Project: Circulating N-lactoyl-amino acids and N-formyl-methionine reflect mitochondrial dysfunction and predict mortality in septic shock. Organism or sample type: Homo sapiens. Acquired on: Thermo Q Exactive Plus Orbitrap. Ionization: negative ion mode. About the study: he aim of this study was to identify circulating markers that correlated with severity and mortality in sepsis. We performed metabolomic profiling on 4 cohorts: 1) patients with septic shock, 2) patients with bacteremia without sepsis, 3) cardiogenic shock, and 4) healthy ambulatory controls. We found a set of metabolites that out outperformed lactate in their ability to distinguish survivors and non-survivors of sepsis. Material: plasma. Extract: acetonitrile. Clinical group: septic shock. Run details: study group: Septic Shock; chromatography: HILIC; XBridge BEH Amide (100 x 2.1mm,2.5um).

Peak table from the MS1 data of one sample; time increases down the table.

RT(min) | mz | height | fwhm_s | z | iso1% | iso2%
4.66 | 331.071 | 7.9e4 | 9 | - | - | -
4.66 | 497.129 | 6.2e4 | 9 | - | - | -
4.68 | 139.026 | 1.2e6 | 4 | - | - | -
4.68 | 243.062 | 7.5e5 | 5 | - | - | -
4.68 | 298.093 | 5.0e5 | 6 | 1 | 21 | -
4.68 | 389.121 | 3.7e5 | 5 | - | - | -
4.68 | 213.113 | 3.3e5 | 13 | 1 | 12 | -
4.68 | 291.109 | 2.8e5 | 6 | - | - | -
4.68 | 201.113 | 2.0e5 | 9 | - | - | -
4.68 | 159.066 | 1.8e5 | 6 | - | - | -
4.68 | 225.088 | 1.7e5 | 11 | - | - | -
4.68 | 158.046 | 1.1e5 | 5 | - | - | -
4.68 | 300.073 | 7.9e4 | 6 | - | - | -
4.68 | 293.176 | 7.1e4 | 39 | - | - | -
4.68 | 87.020 | 5.3e4 | 39 | - | - | -
4.70 | 419.121 | 6.7e5 | 5 | - | - | -
4.70 | 226.058 | 5.4e5 | 8 | - | - | -
4.70 | 430.147 | 3.2e5 | 6 | 1 | 20 | -
4.70 | 165.067 | 2.3e5 | 9 | - | - | -
4.70 | 210.054 | 8.6e4 | 7 | - | - | -
4.70 | 473.178 | 8.1e4 | 7 | - | - | -
4.70 | 138.056 | 6.6e4 | 14 | - | - | -
4.70 | 108.046 | 6.5e4 | 15 | - | - | -
4.72 | 245.034 | 8.2e5 | 5 | - | - | -
4.72 | 269.060 | 6.0e5 | 7 | 1 | 12 | -
4.72 | 247.031 | 2.4e5 | 7 | - | - | -
4.72 | 204.014 | 2.3e5 | 6 | - | - | -
4.72 | 354.094 | 2.2e5 | 5 | - | - | -
4.72 | 205.044 | 1.9e5 | 7 | - | - | -
4.72 | 577.068 | 1.7e5 | 6 | - | - | -
4.72 | 378.081 | 1.6e5 | 7 | - | - | -
4.72 | 435.141 | 9.2e4 | 5 | - | - | -
4.72 | 361.071 | 8.3e4 | 9 | - | - | -
4.72 | 354.105 | 7.9e4 | 5 | - | - | -
4.72 | 225.077 | 6.6e4 | 6 | - | - | -
4.72 | 490.072 | 5.2e4 | 6 | - | - | -
4.72 | 346.055 | 5.1e4 | 6 | - | - | -
4.74 | 199.098 | 5.1e5 | 6 | - | - | -
4.74 | 189.077 | 3.8e5 | 5 | - | - | -
4.74 | 272.053 | 2.7e5 | 6 | - | - | -
4.74 | 245.043 | 2.5e5 | 7 | - | - | -
4.74 | 142.087 | 2.1e5 | 6 | - | - | -
4.74 | 403.122 | 1.8e5 | 6 | - | - | -
4.74 | 381.105 | 1.7e5 | 5 | - | - | -
4.74 | 283.078 | 1.6e5 | 6 | - | - | -
4.74 | 199.072 | 1.2e5 | 8 | - | - | -
4.74 | 311.666 | 9.3e4 | 4 | - | - | -
4.74 | 247.040 | 8.9e4 | 6 | - | - | -
4.74 | 211.025 | 8.4e4 | 8 | - | - | -
4.74 | 330.040 | 7.5e4 | 11 | - | - | -
4.74 | 140.072 | 6.7e4 | 11 | - | - | -
4.74 | 239.991 | 5.3e4 | 5 | - | - | -
4.76 | 183.029 | 1.2e6 | 7 | 1 | 6 | -
4.76 | 468.171 | 6.3e5 | 5 | - | - | -
4.76 | 198.023 | 5.8e5 | 7 | 1 | 9 | -
4.76 | 214.102 | 4.0e5 | 6 | - | - | -
4.76 | 387.053 | 3.3e5 | 6 | - | - | -
4.76 | 262.070 | 2.8e5 | 6 | - | - | -
4.76 | 343.188 | 2.7e5 | 5 | - | - | -
4.76 | 385.088 | 2.4e5 | 5 | - | - | -
4.76 | 397.116 | 2.2e5 | 5 | - | - | -
4.76 | 111.031 | 1.9e5 | 7 | - | - | -
4.76 | 264.035 | 1.8e5 | 8 | - | - | -
4.76 | 561.120 | 1.5e5 | 6 | - | - | -
4.76 | 466.206 | 1.5e5 | 5 | - | - | -
4.76 | 339.056 | 1.4e5 | 6 | - | - | -
4.76 | 392.096 | 1.1e5 | 5 | - | - | -
4.76 | 247.082 | 1.0e5 | 18 | - | - | -
4.76 | 205.119 | 9.8e4 | 6 | - | - | -
4.76 | 140.023 | 9.1e4 | 6 | - | - | -
4.76 | 329.062 | 8.8e4 | 6 | - | - | -
4.76 | 106.044 | 8.5e4 | 5 | - | - | -
4.76 | 242.078 | 8.0e4 | 6 | - | - | -
4.76 | 301.083 | 7.3e4 | 6 | - | - | -
4.76 | 519.220 | 6.8e4 | 5 | - | - | -
4.78 | 215.033 | 1.3e6 | 5 | 1 | 8 | 31
4.78 | 101.061 | 1.1e6 | 40 | - | - | -
4.78 | 367.105 | 7.5e5 | 5 | - | - | -
4.78 | 217.083 | 5.0e5 | 7 | 1 | 10 | -
4.78 | 71.014 | 4.2e5 | 6 | - | - | -
4.78 | 360.130 | 3.2e5 | 5 | - | - | -
4.78 | 112.015 | 2.0e5 | 7 | - | - | -
4.78 | 122.000 | 2.0e5 | 7 | - | - | -
4.78 | 427.161 | 2.0e5 | 5 | - | - | -
4.78 | 365.072 | 1.8e5 | 6 | - | - | -
4.78 | 287.077 | 1.7e5 | 6 | - | - | -
4.78 | 256.119 | 1.5e5 | 5 | - | - | -
4.78 | 510.105 | 1.3e5 | 5 | - | - | -
4.78 | 162.023 | 1.3e5 | 7 | - | - | -
4.78 | 166.003 | 1.2e5 | 6 | - | - | -
4.78 | 163.040 | 1.2e5 | 7 | - | - | -
4.78 | 188.093 | 1.1e5 | 12 | - | - | -
4.78 | 242.013 | 8.3e4 | 5 | - | - | -
4.78 | 196.025 | 7.9e4 | 8 | - | - | -
4.78 | 391.198 | 7.8e4 | 8 | - | - | -
4.78 | 181.064 | 6.3e4 | 5 | - | - | -
4.78 | 207.103 | 6.3e4 | 48 | - | - | -
4.78 | 93.035 | 5.7e4 | 7 | - | - | -
4.80 | 756.283 | 8.1e5 | 6 | 1 | 32 | 12
4.80 | 514.137 | 7.2e5 | 6 | 1 | 20 | -
